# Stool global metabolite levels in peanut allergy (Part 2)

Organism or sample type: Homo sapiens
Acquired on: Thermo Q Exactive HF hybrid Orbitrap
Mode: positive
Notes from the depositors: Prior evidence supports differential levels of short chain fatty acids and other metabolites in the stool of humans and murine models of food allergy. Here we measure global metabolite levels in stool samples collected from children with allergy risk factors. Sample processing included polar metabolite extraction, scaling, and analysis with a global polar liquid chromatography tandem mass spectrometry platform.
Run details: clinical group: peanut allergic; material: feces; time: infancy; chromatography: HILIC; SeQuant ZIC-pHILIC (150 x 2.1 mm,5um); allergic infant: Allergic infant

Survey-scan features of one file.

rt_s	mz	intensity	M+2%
660	332.1535	3.0e5	-
660	134.0891	2.8e5	-
660	171.1132	2.3e5	-
660	135.1020	2.3e5	-
660	111.0560	2.1e5	-
660	138.5999	2.0e5	-
660	312.1273	2.0e5	-
660	112.0876	1.8e5	-
660	217.0828	1.7e5	-
660	223.1017	1.7e5	-
660	295.1150	1.6e5	-
660	383.2056	1.5e5	-
660	196.0824	1.5e5	-
662	276.1908	9.0e5	-
662	156.0424	6.4e5	-
662	203.1397	5.0e5	-
662	191.0777	4.1e5	-
662	551.2244	3.9e5	-
662	228.1071	2.9e5	-
662	305.1359	2.1e5	-
662	122.0712	2.1e5	-
662	129.0549	1.8e5	-
662	131.0457	1.6e5	-
662	174.0515	1.5e5	-
662	121.0632	1.5e5	-
662	200.0675	1.4e5	-
663	114.0919	3.5e5	-
663	551.2171	3.0e5	-
663	111.0445	2.7e5	-
663	192.0874	2.6e5	-
663	146.0501	2.5e5	-
663	132.0501	1.8e5	-
663	332.1571	1.8e5	-
663	244.1648	1.6e5	-
663	111.0754	1.5e5	-
663	305.1326	1.5e5	-
665	128.0711	8.4e5	-
665	204.0985	2.7e5	-
665	133.0612	2.6e5	-
665	132.1045	1.8e5	-
666	264.1180	9.3e5	-
666	90.0707	8.5e5	-
666	90.0397	8.0e5	-
666	220.0820	7.9e5	-
666	159.0768	7.4e5	-
666	131.0819	4.9e5	-
666	156.0409	4.9e5	-
666	203.0530	4.9e5	-
666	129.0552	2.6e5	-
666	311.1252	2.1e5	-
666	247.0912	2.1e5	-
667	264.1199	9.1e5	-
667	191.0783	2.7e5	-
667	133.0744	2.1e5	-
667	233.0624	2.0e5	-
667	172.0607	1.7e5	-
667	311.1222	1.6e5	-
667	247.0937	1.6e5	-
667	90.0241	1.5e5	-
667	307.1514	1.5e5	-
668	231.0987	4.2e5	-
668	110.0605	2.8e5	-
668	261.1431	2.0e5	-
668	337.1089	2.0e5	-
668	300.1308	1.9e5	-
668	90.0862	1.9e5	-
670	111.0447	2.3e5	-
670	135.1020	2.1e5	-
670	355.1334	1.6e5	-
670	81.0342	1.5e5	-
671	148.0605	3.9e5	-
671	165.0959	2.5e5	-
671	203.1023	2.2e5	-
671	233.0645	2.0e5	-
671	317.1951	1.5e5	-
671	148.0857	1.4e5	-
672	278.1249	5.3e5	-
672	114.0920	3.7e5	-
672	406.2205	3.4e5	-
672	89.8530	1.8e5	-
672	317.1915	1.7e5	-
674	406.2165	3.7e5	-
674	157.0745	2.6e5	-
674	213.0974	1.9e5	-
674	133.0614	1.7e5	-
675	90.0706	8.5e5	-
675	178.0716	7.5e5	-
675	131.0820	4.6e5	-
675	278.1220	4.4e5	-
675	224.0544	3.1e5	-
675	268.1012	2.5e5	-
675	102.0919	2.1e5	-
675	250.0909	1.7e5	-
677	203.0532	8.9e5	-
677	134.0816	7.9e5	-
677	239.1402	5.0e5	-
677	212.0537	4.5e5	-
677	230.1320	3.7e5	-
677	203.1034	3.2e5	-
677	475.1804	3.1e5	-
